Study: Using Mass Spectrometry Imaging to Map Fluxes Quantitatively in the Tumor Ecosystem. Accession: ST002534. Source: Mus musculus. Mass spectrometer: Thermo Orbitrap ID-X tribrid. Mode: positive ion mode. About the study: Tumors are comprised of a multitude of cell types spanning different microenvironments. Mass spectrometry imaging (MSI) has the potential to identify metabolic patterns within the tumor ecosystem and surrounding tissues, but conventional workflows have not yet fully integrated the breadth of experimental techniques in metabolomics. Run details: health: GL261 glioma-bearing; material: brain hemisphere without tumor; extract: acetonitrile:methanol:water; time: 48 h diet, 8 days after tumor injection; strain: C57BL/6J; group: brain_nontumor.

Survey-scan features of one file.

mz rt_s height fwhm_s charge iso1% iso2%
242.066 307 6.5e4 11 1 11 -
152.055 307 5.3e4 11 - - -
152.056 309 3.4e5 6 1 7 -
247.058 309 1.3e5 10 1 6 -
92.036 309 1.1e5 8 - - -
102.128 309 7.1e4 13 1 6 -
231.170 311 1.1e5 11 1 12 -
152.057 313 6.6e5 8 1 4 -
276.144 313 2.9e5 10 1 12 -
284.099 313 2.7e5 11 1 10 -
92.036 313 1.1e5 13 - - -
146.081 313 8.9e4 8 - - -
306.081 313 8.2e4 11 1 10 -
170.092 315 1.5e5 8 1 7 -
136.075 319 2.1e5 6 - - -
147.044 321 9.0e4 8 - - -
162.112 322 2.7e7 9 1 8 1
162.110 322 3.6e6 9 1 8 4
182.081 322 1.7e6 11 1 4 -
160.133 322 1.4e6 6 1 6 1
136.076 322 4.9e5 9 1 6 -
165.054 322 4.4e5 11 1 7 -
91.054 322 2.9e5 15 1 7 -
119.049 322 1.4e5 13 1 8 -
118.065 322 1.1e5 11 1 6 -
102.091 322 8.1e4 7 - - -
163.110 322 7.6e4 11 1 18 -
95.049 322 7.1e4 13 - - -
173.477 322 6.1e4 15 - - -
163.113 322 5.9e4 7 - - -
349.118 324 3.9e5 15 1 13 4
123.044 324 1.2e5 11 1 9 -
162.108 324 1.2e5 11 - - -
136.074 324 5.6e4 7 - - -
144.982 326 6.2e5 36 - - -
146.980 326 2.6e5 51 - - -
491.187 326 5.8e4 11 1 37 -
274.092 328 3.7e5 13 1 9 -
310.113 328 2.6e5 13 1 10 -
161.137 328 2.6e5 9 1 4 -
146.116 328 2.4e5 13 1 19 2
292.103 328 1.7e5 13 1 11 -
147.121 328 1.1e5 9 1 5 -
332.095 330 3.5e5 11 1 11 2
104.071 330 2.0e5 21 1 4 -
144.982 332 8.2e5 17 1 3 44
233.915 332 7.0e4 16 - - -
235.913 332 5.8e4 15 - - -
171.113 333 1.4e5 68 - - -
121.966 333 1.3e5 24 - - -
102.128 333 1.0e5 24 - - -
212.092 333 1.0e5 24 1 9 -
92.037 335 5.4e5 9 1 5 -
234.077 335 7.2e4 26 - - -
79.042 337 1.4e5 7 - - -
91.029 337 1.2e5 30 - - -
205.068 337 5.5e4 11 - - -
79.042 343 1.4e5 30 - - -
290.135 343 1.3e5 9 1 9 -
122.096 343 1.1e5 43 - - -
127.073 343 5.9e4 24 - - -
268.104 348 7.4e4 8 - - -
263.074 350 7.9e4 13 1 8 -
120.065 354 5.0e5 6 - - -
233.113 354 2.6e5 10 1 8 -
385.129 354 1.7e5 10 1 12 3
102.054 354 1.4e5 13 - - -
120.064 354 8.4e4 10 - - -
148.004 356 8.2e4 14 - - -
120.066 360 1.6e6 9 1 3 -
126.020 360 1.6e6 7 1 15 38
102.055 360 4.3e5 9 1 4 -
74.060 360 3.1e5 11 - - -
426.048 360 2.6e5 9 1 12 -
136.062 360 1.7e5 6 1 5 -
74.059 360 7.3e4 9 - - -
212.095 362 1.1e6 13 1 6 4
559.158 362 5.4e5 9 1 19 -
120.064 362 2.7e5 9 - - -
127.021 362 6.6e4 5 - - -
348.070 363 1.2e7 11 1 11 1
251.037 363 1.2e6 11 1 5 8
501.066 363 4.5e5 11 1 14 18
136.062 363 3.1e5 5 1 3 -
108.011 363 3.0e5 11 - - -
626.081 363 2.2e5 11 - - -
723.115 363 1.9e5 11 1 24 -
473.085 363 1.0e5 11 - - -
191.103 363 9.4e4 7 - - -
695.134 363 9.2e4 9 1 31 -
848.129 363 9.0e4 7 - - -
258.110 365 2.8e7 9 1 8 1
126.022 365 1.4e7 12 1 2 4
126.021 365 2.1e6 9 1 11 27
104.107 365 9.2e5 9 1 4 -
376.051 365 2.6e5 9 - - -
598.100 365 2.2e5 9 1 19 -
259.109 365 2.1e5 9 - - -
102.128 365 2.0e5 40 - - -
104.106 365 1.6e5 9 - - -
362.084 365 1.3e5 10 - - -
184.073 365 9.0e4 9 - - -
127.021 365 8.5e4 11 1 18 -
132.076 367 4.4e7 7 - - -
90.055 367 2.0e6 7 - - -
258.104 367 6.2e5 10 1 20 -
90.054 367 4.4e5 7 - - -
605.174 367 8.4e4 5 - - -
479.140 369 1.1e5 7 - - -
132.061 369 8.9e4 16 - - -
261.144 369 8.1e4 10 - - -
132.089 369 7.4e4 16 - - -
132.088 369 7.0e4 12 - - -
284.106 369 6.6e4 9 - - -
173.476 370 1.7e5 14 - - -
133.074 372 1.1e6 9 - - -
114.066 372 1.0e6 16 1 4 -
132.072 372 3.8e5 16 - - -
389.180 372 2.9e5 10 - - -
133.072 372 1.7e5 19 - - -
114.065 372 1.5e5 16 - - -
132.067 372 1.0e5 14 - - -
132.086 372 5.3e4 16 - - -
132.075 374 1.9e7 14 1 5 2
115.050 374 6.1e4 16 - - -
132.077 375 1.2e8 10 1 5 -
90.055 375 5.5e6 10 1 3 -
308.091 375 4.6e6 10 1 11 4
148.060 375 2.8e6 12 1 8 -
263.146 375 1.6e6 9 1 7 -
130.049 375 9.0e5 9 - - -
148.059 375 4.2e5 7 - - -
525.285 375 2.0e5 7 - - -
439.161 375 1.2e5 9 - - -
179.048 375 1.2e5 12 - - -
91.029 375 9.0e4 9 - - -
154.059 375 8.1e4 9 - - -
132.532 375 5.3e4 16 - - -
132.073 377 1.1e6 12 1 9 21
795.186 377 1.1e5 7 - - -
615.175 377 8.3e4 10 - - -
664.117 379 9.7e5 10 1 24 -
173.478 379 2.5e5 19 - - -
132.070 379 1.4e5 17 - - -
85.048 379 5.8e4 5 - - -
130.050 381 3.2e6 7 - - -
84.044 381 3.6e5 7 - - -
148.060 382 1.1e7 9 1 4 1
148.059 382 2.5e6 5 1 18 3
102.055 382 8.2e5 11 - - -
129.066 382 6.6e5 9 - - -
147.074 382 5.2e5 12 - - -
102.054 382 2.6e5 7 - - -
217.129 382 1.6e5 7 - - -
129.064 382 1.6e5 7 - - -
90.055 382 1.6e5 9 - - -
330.073 382 1.3e5 14 - - -
83.060 382 6.8e4 9 - - -
84.044 384 3.0e6 9 - - -
84.044 384 8.6e5 14 - - -
169.058 384 1.2e5 5 - - -
144.982 384 1.1e5 17 - - -
122.096 384 9.1e4 23 - - -
282.120 384 8.7e4 11 - - -
146.092 384 5.8e4 5 - - -
255.145 384 5.8e4 9 - - -
147.076 388 1.6e7 9 1 5 -
147.075 388 3.7e6 9 1 5 2
148.079 388 8.2e5 7 1 9 -
184.073 388 7.9e5 5 1 19 -
131.052 388 2.0e5 7 - - -
184.071 388 1.5e5 7 - - -
101.070 388 1.1e5 7 1 12 -
104.069 388 6.0e4 11 - - -
130.050 389 1.4e7 7 1 5 -
101.071 389 3.6e5 12 1 4 -
293.146 389 1.7e5 11 1 12 -
87.043 389 1.4e5 7 - - -
146.093 389 1.3e5 9 - - -
147.073 389 1.2e5 11 - - -
85.048 389 1.0e5 14 - - -
148.073 389 9.2e4 7 - - -
132.077 391 1.1e7 7 - - -
86.060 391 2.0e6 5 1 1 -
79.042 391 1.9e5 47 1 4 -
69.033 391 1.7e5 9 - - -
105.073 391 1.3e5 10 - - -
88.047 391 8.7e4 16 - - -
116.034 391 7.6e4 5 - - -
184.073 393 4.3e6 16 1 3 -
88.039 393 3.8e5 7 1 2 -
158.045 393 2.7e5 14 1 6 -
91.029 393 8.5e4 17 - - -
162.076 393 6.4e4 10 - - -
133.061 393 6.1e4 9 - - -
80.050 393 5.3e4 9 - - -
134.045 395 1.3e6 12 - - -
176.055 395 4.1e5 12 1 5 -
176.103 395 1.0e5 7 1 8 -
206.055 395 8.2e4 16 - - -
367.140 395 8.2e4 10 - - -
88.038 395 7.1e4 7 1 13 -
134.045 396 1.0e6 7 - - -
134.043 396 1.5e5 7 - - -
173.478 396 8.8e4 16 - - -
68.050 396 6.6e4 10 - - -
74.024 396 5.8e4 10 - - -
104.071 398 1.1e7 9 1 5 -
86.060 398 4.8e6 9 1 4 -
69.034 398 6.3e5 10 1 3 -
88.047 398 3.1e5 10 1 7 -
102.128 398 2.0e5 30 1 8 -
176.103 398 1.6e5 7 1 5 -
81.045 398 9.1e4 34 - - -
69.033 400 1.2e5 12 - - -
198.037 400 6.0e4 12 - - -
87.044 403 3.3e6 7 - - -
768.123 403 9.0e4 11 1 28 -
122.096 403 8.4e4 11 - - -
148.060 405 9.2e4 9 - - -
106.050 407 6.2e5 11 1 2 -
87.044 407 5.7e5 9 - - -
262.051 407 2.3e5 31 1 4 3
106.049 407 1.8e5 11 1 8 -
98.984 407 6.4e4 15 - - -
106.050 409 7.1e5 11 1 2 -
216.063 409 4.8e5 11 1 5 -
238.045 409 1.2e5 11 - - -
212.092 409 1.1e5 13 1 9 25
198.053 409 9.0e4 9 - - -
325.043 409 8.6e4 11 1 10 -
431.119 409 5.6e4 8 - - -
212.095 411 7.7e5 17 - - -
87.044 411 4.8e5 8 - - -
92.037 411 4.5e5 8 1 4 -
133.080 411 8.6e4 13 - - -
171.113 411 6.8e4 19 - - -
227.114 413 2.2e6 9 1 9 -
276.119 413 2.5e5 11 1 10 -
210.087 413 1.7e5 9 1 11 -
110.071 413 1.5e5 8 1 4 -
156.077 413 7.2e4 13 - - -
489.115 415 2.2e5 9 1 17 2
144.982 415 1.2e5 19 1 4 -
227.109 415 6.6e4 11 1 27 13
249.096 415 5.5e4 11 - - -
159.076 417 2.6e5 8 1 6 -
560.079 418 4.1e5 9 1 15 3
176.103 418 2.9e5 10 1 5 -
88.112 418 1.2e5 25 - - -
582.061 418 5.4e4 9 1 18 -
92.037 420 4.1e5 21 - - -
91.029 420 8.8e4 40 - - -
608.089 422 1.7e5 11 1 19 4
277.139 422 9.6e4 8 - - -
146.980 422 5.7e4 26 - - -
137.046 424 3.1e5 8 - - -
102.127 424 5.5e4 8 - - -
349.054 426 3.0e5 10 1 10 -
142.026 426 2.5e5 6 1 4 -
156.077 426 1.4e5 11 1 5 -
241.129 426 5.9e4 12 1 12 -
459.903 430 5.3e4 11 - - -
142.026 432 5.4e5 10 1 2 -
144.982 432 1.4e5 25 - - -
232.129 432 9.0e4 11 1 10 -
142.024 432 8.0e4 8 1 12 -
283.045 432 7.0e4 11 - - -
336.894 432 5.5e4 17 - - -
428.037 434 7.0e5 11 1 10 2
79.042 436 1.1e5 27 - - -
184.073 439 8.2e5 9 - - -
130.050 439 2.3e5 7 - - -
146.117 439 1.8e5 9 1 7 -
148.060 439 1.7e5 11 1 3 -
104.071 439 9.9e4 7 1 4 -
212.092 439 9.0e4 9 1 8 -
84.044 439 6.3e4 9 - - -
87.044 439 6.1e4 17 - - -
146.118 441 2.3e5 13 1 5 -
308.091 441 2.1e5 17 1 11 4
203.053 441 2.0e5 11 1 6 -
233.113 441 1.3e5 9 1 9 -
338.076 441 6.4e4 9 - - -
198.097 441 5.9e4 7 - - -
437.134 443 1.0e5 7 1 13 -
383.116 443 7.5e4 11 1 11 -
92.036 445 9.6e4 11 - - -
447.068 447 1.3e5 10 1 12 -
324.059 447 9.9e4 10 1 9 -
102.127 447 6.1e4 34 - - -
130.050 449 1.3e5 17 - - -
156.077 449 1.1e5 10 - - -
104.071 449 8.9e4 48 - - -
91.029 449 8.2e4 13 - - -
146.980 449 5.6e4 25 - - -
92.037 453 3.8e5 8 1 4 -
88.112 453 1.6e5 34 1 5 -
144.982 453 1.4e5 35 - - -
81.045 453 1.1e5 86 1 4 -
122.096 453 1.1e5 38 - - -
79.042 453 1.0e5 48 - - -
399.145 453 6.7e4 16 1 15 -
102.128 455 2.6e5 55 - - -
114.066 455 5.8e4 67 - - -
233.150 457 2.9e5 12 1 9 -
147.076 457 5.5e4 19 - - -
144.102 457 5.3e4 10 1 6 -
405.009 459 1.6e5 12 1 10 2
584.089 459 7.9e4 12 1 16 -
364.065 464 1.0e6 12 1 10 1
102.128 464 2.8e5 41 1 5 -
152.057 464 2.0e5 8 1 4 -
110.071 464 6.8e4 27 - - -
727.124 464 5.3e4 10 1 20 -
386.047 466 1.9e5 12 1 9 -
277.103 476 5.6e5 10 1 9 1
261.037 476 9.9e4 12 1 5 -
508.003 480 1.6e5 12 1 11 -
156.077 484 2.0e5 47 1 7 -
91.029 484 7.4e4 29 - - -
144.982 486 1.4e5 17 - - -
327.080 488 7.1e5 10 1 11 -
305.098 488 4.4e5 10 1 12 -
631.171 488 2.0e5 8 1 22 -
343.054 488 1.2e5 10 1 11 7
613.159 492 1.0e5 10 1 22 -
198.953 493 1.1e5 8 - - -
158.960 495 1.2e5 8 - - -
176.971 499 2.5e6 8 1 0 1
176.969 499 3.4e5 8 1 2 4
88.112 501 1.6e5 50 1 4 -
144.982 501 1.5e5 17 - - -
98.984 501 7.2e4 29 - - -
176.971 505 2.6e6 27 1 1 1
352.935 505 1.0e6 46 1 3 2
158.961 505 2.5e5 13 - - -
528.899 505 1.5e5 46 - - -
193.998 505 8.7e4 31 - - -
704.863 505 5.6e4 33 1 8 -
92.037 507 3.0e5 23 1 4 -
81.045 507 7.9e4 25 - - -
552.845 507 5.6e4 226 - - -
88.112 513 1.3e5 10 - - -
444.032 513 1.1e5 12 1 9 -
352.928 513 8.5e4 25 - - -
158.961 517 1.9e5 16 - - -
79.042 517 8.4e4 23 - - -
88.112 522 1.5e5 23 - - -
81.045 526 7.5e4 46 - - -
122.096 528 9.6e4 42 - - -
132.077 530 9.4e4 8 - - -
158.961 534 1.5e5 25 - - -
144.982 534 1.3e5 48 - - -
91.029 534 6.1e4 126 - - -
193.998 534 5.8e4 252 - - -
104.107 540 3.9e6 10 1 1 -
104.106 540 8.0e5 8 1 3 -
92.037 540 2.7e5 17 - - -
464.081 540 1.8e5 12 1 17 2
104.107 544 8.9e6 6 1 0 -
550.881 546 5.3e4 287 - - -
105.110 547 6.4e5 10 1 3 -
105.110 547 1.3e5 15 - - -
105.110 549 6.2e5 11 1 3 -
212.092 557 5.8e4 13 - - -
92.037 559 2.4e5 27 - - -
158.961 561 1.3e5 33 - - -
144.982 565 1.2e5 8 - - -
122.096 567 9.0e4 12 1 8 -
176.971 578 1.4e6 10 - - -
79.042 582 6.7e4 25 - - -
92.037 584 2.4e5 35 - - -
144.982 584 1.6e5 25 - - -
146.980 584 6.7e4 41 - - -
74.096 584 6.6e4 14 - - -
81.045 584 6.2e4 23 - - -
189.159 588 6.9e4 6 1 15 -
189.160 592 2.0e5 12 1 5 -
122.096 594 9.1e4 37 - - -
144.982 596 1.6e5 10 - - -
146.980 596 7.4e4 18 - - -
74.096 596 6.6e4 12 - - -
236.938 596 6.3e4 286 - - -
81.045 596 5.9e4 31 - - -
144.982 602 1.5e5 10 1 4 -
74.096 606 7.4e4 12 - - -
158.961 607 1.1e5 12 - - -
74.096 611 7.7e4 10 - - -
122.096 613 8.8e4 31 - - -
146.980 615 6.8e4 12 - - -
198.953 629 1.6e5 76 - - -
74.096 629 8.0e4 37 1 4 -
100.112 637 6.0e4 23 1 6 -
81.045 637 5.4e4 21 - - -
176.971 639 1.4e6 39 1 1 1
92.037 639 2.1e5 21 - - -
198.953 639 1.7e5 29 - - -
158.961 639 1.2e5 51 - - -
122.096 639 9.2e4 21 - - -
